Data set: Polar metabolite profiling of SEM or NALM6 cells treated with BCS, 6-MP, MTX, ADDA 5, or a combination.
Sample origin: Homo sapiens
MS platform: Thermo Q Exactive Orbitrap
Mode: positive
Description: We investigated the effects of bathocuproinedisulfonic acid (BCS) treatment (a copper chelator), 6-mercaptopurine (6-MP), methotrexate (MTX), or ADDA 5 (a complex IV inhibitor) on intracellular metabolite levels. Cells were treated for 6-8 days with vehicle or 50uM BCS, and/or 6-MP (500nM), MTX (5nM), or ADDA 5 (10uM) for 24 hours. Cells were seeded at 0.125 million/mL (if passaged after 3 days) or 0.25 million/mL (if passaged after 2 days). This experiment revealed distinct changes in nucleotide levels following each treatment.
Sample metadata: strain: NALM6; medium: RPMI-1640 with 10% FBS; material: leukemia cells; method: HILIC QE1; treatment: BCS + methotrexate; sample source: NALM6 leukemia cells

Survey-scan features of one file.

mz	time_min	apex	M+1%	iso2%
121.063	2.95	1.7e5	-	-
167.154	2.95	1.5e5	-	-
108.068	2.95	1.4e5	-	-
84.055	2.95	1.2e5	-	-
120.055	2.95	1.1e5	-	-
110.071	2.95	1.1e5	-	-
184.097	2.95	1.1e5	-	-
880.874	2.97	2.6e5	-	-
89.071	2.97	2.3e5	-	-
910.847	2.97	1.9e5	-	-
383.073	2.97	1.8e5	-	-
96.044	2.97	1.7e5	-	-
268.092	2.97	1.5e5	-	-
254.084	2.97	1.5e5	-	-
191.045	2.97	1.2e5	-	-
436.080	2.97	1.0e5	-	-
166.108	3.00	3.9e5	-	-
120.047	3.00	3.4e5	-	-
157.035	3.00	3.0e5	-	-
193.060	3.00	2.0e5	-	-
79.040	3.00	1.1e5	-	-
112.050	3.03	7.3e5	-	-
80.020	3.03	4.6e5	-	-
272.999	3.03	1.7e5	-	-
152.082	3.03	1.3e5	-	-
174.127	3.03	1.2e5	-	-
161.071	3.03	1.2e5	-	-
79.023	3.05	4.2e5	-	-
523.955	3.05	1.4e5	-	-
213.098	3.05	1.3e5	-	-
241.150	3.05	1.3e5	-	-
769.555	3.08	7.4e5	-	-
439.063	3.08	7.3e5	-	-
812.612	3.08	6.6e5	-	-
846.904	3.08	6.4e5	31	-
373.123	3.08	6.4e5	-	-
474.009	3.08	6.3e5	-	-
420.331	3.08	6.2e5	-	-
482.905	3.08	5.9e5	23	-
141.065	3.08	5.6e5	-	-
177.065	3.08	5.3e5	-	-
271.092	3.08	5.2e5	-	-
165.065	3.08	5.2e5	-	-
258.073	3.08	4.9e5	-	-
246.060	3.08	4.8e5	-	-
79.023	3.08	4.6e5	-	-
269.112	3.08	4.5e5	30	-
460.041	3.08	4.5e5	-	-
724.526	3.08	4.2e5	-	-
752.557	3.08	4.1e5	-	-
120.065	3.08	3.9e5	-	-
445.108	3.08	3.6e5	-	-
240.086	3.08	3.4e5	-	-
240.080	3.08	3.1e5	-	-
133.076	3.08	2.6e5	-	-
337.101	3.08	2.3e5	-	-
253.081	3.08	2.2e5	-	-
440.943	3.08	2.1e5	-	-
285.107	3.08	1.9e5	-	-
309.126	3.08	1.9e5	-	-
274.091	3.08	1.8e5	-	-
102.091	3.08	1.6e5	-	-
121.039	3.08	1.6e5	-	-
244.088	3.08	1.3e5	-	-
192.086	3.11	3.4e5	-	-
216.086	3.11	3.1e5	-	-
267.083	3.11	2.5e5	-	-
836.912	3.11	2.2e5	-	-
228.086	3.11	2.0e5	-	-
188.091	3.11	1.5e5	-	-
199.071	3.11	1.5e5	-	-
255.097	3.11	1.4e5	-	-
312.126	3.11	1.4e5	-	-
396.139	3.11	1.0e5	-	-
221.091	3.11	9.2e4	-	-
154.061	3.13	1.1e5	-	-
420.318	3.13	9.7e4	-	-
445.945	3.16	3.7e5	-	-
202.180	3.19	3.7e5	-	-
207.073	3.19	2.9e5	-	-
419.112	3.19	2.1e5	-	-
146.117	3.19	1.8e5	-	-
185.099	3.21	6.1e5	-	-
185.103	3.21	5.7e5	-	-
119.060	3.21	4.8e5	-	-
193.077	3.21	4.5e5	-	-
289.065	3.21	4.1e5	-	-
329.097	3.21	3.0e5	-	-
411.944	3.21	2.8e5	-	-
167.074	3.21	2.5e5	-	-
196.079	3.21	2.1e5	-	-
168.078	3.21	1.9e5	-	-
440.054	3.21	1.6e5	-	-
260.084	3.21	1.5e5	-	-
521.196	3.21	1.4e5	-	-
200.091	3.21	1.3e5	-	-
187.071	3.21	1.2e5	-	-
91.723	3.21	1.1e5	-	-
311.171	3.21	9.2e4	-	-
196.060	3.24	7.4e5	-	-
